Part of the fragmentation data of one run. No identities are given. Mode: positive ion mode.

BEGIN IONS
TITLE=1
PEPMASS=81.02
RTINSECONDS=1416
63.007 24
64.014 8
64.986 4
65.994 100
81.017 76
END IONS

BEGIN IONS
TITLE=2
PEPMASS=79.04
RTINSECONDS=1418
61.011 23
62.019 8
62.990 4
63.998 100
END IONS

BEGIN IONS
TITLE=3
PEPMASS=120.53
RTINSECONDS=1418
56.965 3
61.011 14
62.019 4
62.990 3
63.998 55
79.021 100
80.021 2
80.025 6
END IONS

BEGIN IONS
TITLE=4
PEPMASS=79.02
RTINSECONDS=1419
61.011 23
62.019 7
62.990 4
63.998 100
79.021 79
END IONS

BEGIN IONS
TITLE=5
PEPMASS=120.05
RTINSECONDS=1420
61.011 13
62.019 3
62.990 2
63.998 49
79.021 100
END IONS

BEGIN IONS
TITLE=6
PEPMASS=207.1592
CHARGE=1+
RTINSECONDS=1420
53.003 6
55.055 22
57.070 57
83.086 7
89.060 100
101.096 13
107.070 5
130.086 2
133.086 10
END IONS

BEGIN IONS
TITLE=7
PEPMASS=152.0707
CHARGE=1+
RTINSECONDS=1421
53.039 21
56.965 3
65.039 14
79.054 50
81.033 14
89.039 7
92.049 4
95.049 6
106.065 24
107.049 100
109.028 8
110.060 40
111.044 10
115.964 5
123.044 5
134.060 20
135.044 28
152.071 44
END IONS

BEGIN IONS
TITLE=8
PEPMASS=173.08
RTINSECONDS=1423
67.054 10
69.070 5
70.059 4
71.049 5
80.024 5
86.096 6
90.903 9
90.977 10
98.984 8
109.101 6
115.895 4
119.104 4
143.105 5
155.146 5
161.191 5
173.079 100
END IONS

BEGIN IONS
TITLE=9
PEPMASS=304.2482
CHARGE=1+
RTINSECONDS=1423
53.003 10
55.055 19
69.070 100
83.085 4
91.054 6
111.117 69
END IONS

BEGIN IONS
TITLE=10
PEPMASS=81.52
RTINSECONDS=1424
63.007 23
64.014 7
64.986 3
65.994 100
END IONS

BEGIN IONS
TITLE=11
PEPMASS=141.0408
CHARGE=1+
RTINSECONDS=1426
56.965 100
62.990 33
63.998 61
67.054 3
74.975 4
79.021 21
81.017 6
86.003 10
95.009 9
95.060 6
95.086 4
96.068 3
98.984 9
100.076 4
113.043 3
END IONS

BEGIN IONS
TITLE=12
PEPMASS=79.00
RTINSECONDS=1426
61.011 24
62.019 8
62.990 4
63.998 100
END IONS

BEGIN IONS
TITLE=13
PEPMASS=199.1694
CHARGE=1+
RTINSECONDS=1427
53.003 12
55.055 22
57.070 2
69.070 100
71.049 2
83.086 3
111.117 31
END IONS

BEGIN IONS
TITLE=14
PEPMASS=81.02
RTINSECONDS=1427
63.007 25
64.014 8
64.986 4
65.994 100
81.017 83
END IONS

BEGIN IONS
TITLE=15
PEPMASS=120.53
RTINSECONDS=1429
56.965 4
61.011 12
62.019 3
62.990 3
63.998 52
79.021 100
80.021 2
80.025 6
95.009 2
END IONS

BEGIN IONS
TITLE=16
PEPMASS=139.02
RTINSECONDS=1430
56.965 35
61.011 8
61.040 8
62.990 4
63.998 28
79.021 100
121.040 3
END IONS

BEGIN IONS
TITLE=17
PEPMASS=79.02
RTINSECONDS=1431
61.011 24
62.019 7
62.990 4
63.998 100
79.021 80
END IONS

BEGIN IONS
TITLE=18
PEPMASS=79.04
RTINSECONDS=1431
61.011 24
62.019 8
62.990 4
63.998 100
END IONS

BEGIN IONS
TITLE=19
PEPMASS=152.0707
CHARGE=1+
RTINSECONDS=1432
53.039 21
65.039 16
79.054 43
81.034 12
89.039 7
92.050 5
93.034 3
95.049 6
106.065 23
107.049 100
109.028 7
110.060 49
111.044 10
115.964 5
123.044 6
134.060 18
135.044 30
152.071 50
END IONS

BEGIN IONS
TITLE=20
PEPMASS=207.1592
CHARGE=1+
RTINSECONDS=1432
53.003 6
55.055 28
57.070 59
59.049 6
73.065 6
83.085 7
89.060 100
101.096 13
107.070 11
151.096 5
END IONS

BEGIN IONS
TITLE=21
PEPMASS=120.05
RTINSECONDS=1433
61.011 14
62.019 3
62.990 2
63.998 49
79.021 100
END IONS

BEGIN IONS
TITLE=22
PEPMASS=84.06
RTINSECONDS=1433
53.003 59
53.998 3
55.055 4
56.050 100
67.054 4
END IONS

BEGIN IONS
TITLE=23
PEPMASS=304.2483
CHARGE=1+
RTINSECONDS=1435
53.003 8
55.055 17
69.070 100
83.085 4
91.054 4
111.117 65
END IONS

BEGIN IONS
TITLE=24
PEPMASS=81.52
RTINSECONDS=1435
63.007 25
64.014 8
64.986 4
65.994 100
66.997 2
END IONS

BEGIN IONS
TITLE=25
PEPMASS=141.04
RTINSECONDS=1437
56.965 100
62.990 35
63.998 61
74.975 5
79.021 19
81.017 5
86.004 6
95.009 7
95.060 5
95.086 3
98.984 8
100.076 4
113.042 2
END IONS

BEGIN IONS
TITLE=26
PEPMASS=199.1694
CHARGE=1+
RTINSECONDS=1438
53.003 10
55.055 19
57.070 2
69.070 100
71.049 3
83.086 4
111.117 31
END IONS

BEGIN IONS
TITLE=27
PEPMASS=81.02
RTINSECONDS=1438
63.007 26
64.015 7
64.986 4
65.994 100
81.017 82
END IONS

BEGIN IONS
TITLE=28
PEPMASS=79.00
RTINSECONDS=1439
61.011 23
62.019 7
62.990 3
63.998 100
END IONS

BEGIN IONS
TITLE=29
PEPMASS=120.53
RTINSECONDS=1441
56.965 3
61.011 13
62.019 3
62.990 3
63.998 54
79.021 100
80.021 2
80.025 6
95.009 2
END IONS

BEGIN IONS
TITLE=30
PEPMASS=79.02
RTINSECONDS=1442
61.011 24
62.019 7
62.990 4
63.998 100
79.021 81
END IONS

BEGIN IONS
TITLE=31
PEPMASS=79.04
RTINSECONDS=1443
61.011 24
62.019 8
62.990 4
63.998 100
END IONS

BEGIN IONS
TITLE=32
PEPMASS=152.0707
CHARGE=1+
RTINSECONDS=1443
53.039 19
56.965 5
65.039 19
79.054 49
81.034 13
89.039 6
92.049 6
95.049 6
106.065 25
107.049 100
109.028 8
110.060 55
111.044 12
115.964 7
123.044 5
134.060 17
135.044 29
152.071 49
END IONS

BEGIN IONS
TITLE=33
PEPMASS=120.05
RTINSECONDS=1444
61.011 13
62.019 3
62.990 2
63.998 48
79.021 100
END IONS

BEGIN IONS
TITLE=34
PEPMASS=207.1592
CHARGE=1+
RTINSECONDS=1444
53.003 6
55.055 29
57.070 61
59.049 5
83.086 6
89.060 100
101.096 11
107.070 7
130.086 5
133.086 5
END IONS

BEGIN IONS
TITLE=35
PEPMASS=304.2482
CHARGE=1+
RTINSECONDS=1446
53.003 10
55.055 18
69.070 100
71.049 4
91.054 3
111.117 62
END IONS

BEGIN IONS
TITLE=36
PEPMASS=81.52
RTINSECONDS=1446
63.007 24
64.014 7
64.986 4
65.994 100
END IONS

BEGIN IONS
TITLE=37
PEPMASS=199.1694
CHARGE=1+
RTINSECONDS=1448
53.003 11
55.055 20
57.070 2
69.070 100
71.049 2
83.085 4
111.117 33
END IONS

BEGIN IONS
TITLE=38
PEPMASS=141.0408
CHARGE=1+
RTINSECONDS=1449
56.965 100
62.990 37
63.998 64
67.054 3
67.935 3
74.975 4
79.021 21
81.017 5
86.004 15
95.009 8
95.060 6
95.085 4
98.984 7
100.076 3
113.043 3
END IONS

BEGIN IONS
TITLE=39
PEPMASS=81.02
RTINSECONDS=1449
63.007 25
64.014 8
64.986 4
65.994 100
81.017 81
END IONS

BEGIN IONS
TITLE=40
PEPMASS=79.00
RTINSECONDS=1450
61.011 24
62.019 7
62.990 4
63.998 100
END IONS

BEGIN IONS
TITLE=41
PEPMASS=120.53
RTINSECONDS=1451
56.965 4
61.011 14
62.019 4
62.990 3
63.998 54
79.021 100
80.021 2
80.025 5
95.009 2
END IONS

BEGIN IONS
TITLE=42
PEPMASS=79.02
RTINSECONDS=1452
61.011 23
62.019 8
62.990 4
63.998 100
79.021 77
END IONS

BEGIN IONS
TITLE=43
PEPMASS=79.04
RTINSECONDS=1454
61.011 23
62.019 7
62.990 4
63.998 100
END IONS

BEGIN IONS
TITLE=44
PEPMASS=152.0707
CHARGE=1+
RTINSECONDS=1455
53.039 21
56.965 5
65.039 20
79.054 49
81.034 14
89.039 7
92.049 8
95.049 6
106.065 27
107.049 100
109.028 9
110.060 59
111.044 14
115.964 7
123.044 5
134.060 16
135.044 34
152.071 54
END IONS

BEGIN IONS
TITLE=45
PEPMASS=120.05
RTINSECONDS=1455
61.011 13
62.019 4
62.990 2
63.998 48
79.021 100
END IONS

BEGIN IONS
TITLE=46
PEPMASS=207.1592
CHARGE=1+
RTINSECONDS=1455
53.003 7
55.055 29
57.070 61
73.065 2
83.086 6
89.060 100
101.096 12
107.070 10
133.086 7
END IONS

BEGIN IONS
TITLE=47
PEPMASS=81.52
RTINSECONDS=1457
63.007 23
64.014 9
64.986 4
65.994 100
END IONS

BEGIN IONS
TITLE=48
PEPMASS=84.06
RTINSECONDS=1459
53.003 63
53.998 2
55.055 5
56.050 100
67.054 5
END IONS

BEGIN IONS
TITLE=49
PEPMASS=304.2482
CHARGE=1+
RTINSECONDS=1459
53.003 10
55.055 17
69.070 100
91.054 4
111.117 65
END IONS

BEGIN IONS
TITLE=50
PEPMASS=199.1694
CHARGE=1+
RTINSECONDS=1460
53.003 11
55.055 18
69.070 100
71.049 3
83.086 3
111.117 30
END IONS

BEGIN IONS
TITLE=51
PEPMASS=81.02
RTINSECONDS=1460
63.007 25
64.014 8
64.986 4
65.994 100
81.017 81
END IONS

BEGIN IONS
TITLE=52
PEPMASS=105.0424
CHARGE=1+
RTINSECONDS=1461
51.023 4
53.039 28
64.016 100
105.045 5
END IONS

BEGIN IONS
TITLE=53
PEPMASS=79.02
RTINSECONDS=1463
61.011 24
62.019 7
62.990 4
63.998 100
79.021 81
END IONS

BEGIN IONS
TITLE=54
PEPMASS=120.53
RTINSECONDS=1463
56.965 4
61.011 13
62.019 4
62.990 4
63.998 53
79.021 100
80.025 5
95.009 3
END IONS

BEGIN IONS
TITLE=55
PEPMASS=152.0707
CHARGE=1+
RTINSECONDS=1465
53.039 21
56.965 5
65.039 23
79.054 46
81.034 11
89.039 7
92.050 7
95.049 5
106.065 24
107.049 100
109.028 6
110.060 58
111.044 15
115.964 6
123.044 5
134.060 16
135.044 29
152.071 53
END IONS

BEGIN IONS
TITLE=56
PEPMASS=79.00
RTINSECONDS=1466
61.011 23
62.019 7
62.990 4
63.998 100
END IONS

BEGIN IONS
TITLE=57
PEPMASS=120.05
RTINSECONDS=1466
61.011 13
62.019 4
62.990 3
63.998 46
79.021 100
END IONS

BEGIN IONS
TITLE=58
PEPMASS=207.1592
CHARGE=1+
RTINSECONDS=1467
53.003 7
55.055 28
57.070 63
59.049 2
67.054 2
83.085 5
89.060 100
101.096 10
107.070 9
130.086 2
133.086 2
END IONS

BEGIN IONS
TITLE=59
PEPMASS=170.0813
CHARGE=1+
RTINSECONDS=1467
53.039 22
55.055 13
55.935 19
57.070 9
69.070 36
73.065 9
79.054 50
81.034 12
89.039 9
93.057 20
95.013 35
106.065 26
107.049 100
111.117 17
129.127 13
134.060 24
135.044 33
152.071 63
END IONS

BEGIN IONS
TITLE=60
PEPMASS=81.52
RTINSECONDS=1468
63.007 23
64.014 8
64.986 4
65.994 100
END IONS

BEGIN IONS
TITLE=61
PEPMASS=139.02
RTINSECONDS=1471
55.055 3
56.965 40
61.011 7
61.040 9
62.990 3
63.998 32
79.021 100
END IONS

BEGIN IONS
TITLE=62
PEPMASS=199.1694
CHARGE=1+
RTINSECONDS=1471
53.003 11
55.055 21
57.070 3
69.070 100
71.049 3
83.086 4
111.117 31
END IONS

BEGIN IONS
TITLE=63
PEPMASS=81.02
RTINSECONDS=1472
63.007 23
64.014 8
64.986 4
65.994 100
81.017 83
END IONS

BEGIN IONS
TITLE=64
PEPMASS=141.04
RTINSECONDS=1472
56.965 100
62.990 36
63.998 64
74.975 6
79.021 23
81.017 5
86.004 7
95.009 11
95.060 9
98.984 7
100.076 4
113.043 3
END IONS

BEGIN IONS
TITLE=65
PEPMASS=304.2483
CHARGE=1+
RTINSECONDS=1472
53.003 10
55.055 17
69.070 100
91.054 5
111.117 61
END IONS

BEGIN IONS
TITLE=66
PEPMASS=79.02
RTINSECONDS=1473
61.011 23
62.019 8
62.990 4
63.998 100
79.021 78
END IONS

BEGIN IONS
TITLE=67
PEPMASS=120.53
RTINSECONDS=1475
56.965 5
61.011 13
62.019 3
62.990 4
63.998 53
79.021 100
80.021 2
80.025 6
86.004 2
95.009 2
END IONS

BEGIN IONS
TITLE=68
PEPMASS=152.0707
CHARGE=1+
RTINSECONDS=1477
53.039 22
56.965 6
65.039 28
79.054 48
81.034 15
89.038 6
92.050 9
95.049 6
106.065 28
107.049 100
109.028 9
110.060 72
111.044 16
115.964 5
133.975 4
134.060 19
135.044 31
152.071 58
END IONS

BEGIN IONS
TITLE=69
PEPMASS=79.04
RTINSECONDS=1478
61.011 23
62.019 8
62.990 4
63.998 100
END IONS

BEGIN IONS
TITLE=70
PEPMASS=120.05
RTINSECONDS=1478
61.011 13
62.019 4
62.990 3
63.998 52
79.021 100
END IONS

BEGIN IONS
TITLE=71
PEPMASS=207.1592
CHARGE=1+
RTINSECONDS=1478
53.003 6
55.055 23
57.070 55
59.049 2
73.065 4
83.085 7
89.060 100
101.096 10
107.070 6
130.086 3
133.086 7
151.096 2
END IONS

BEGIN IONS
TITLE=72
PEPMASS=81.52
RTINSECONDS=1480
63.007 23
64.014 9
64.986 4
65.994 100
END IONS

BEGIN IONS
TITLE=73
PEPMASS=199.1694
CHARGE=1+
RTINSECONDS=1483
53.003 11
55.055 19
69.070 100
71.049 2
83.086 3
111.117 35
END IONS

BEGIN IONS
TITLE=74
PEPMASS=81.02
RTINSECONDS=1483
63.007 25
64.014 8
64.986 3
65.994 100
81.017 82
END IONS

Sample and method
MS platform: Q Exactive
Sample: run type: standard; method: MS/MS fragmentation, positive mode; material: metabolite standard mixture 3 (sugars, organic acids, phosphates, nucleotides)
Dataset: Glasgow Polyomics Metabolite Standards (mainly amino acid, sugar, nucleotide, and TCA cycle metabolism) measured with pHILIC and HILIC gradients
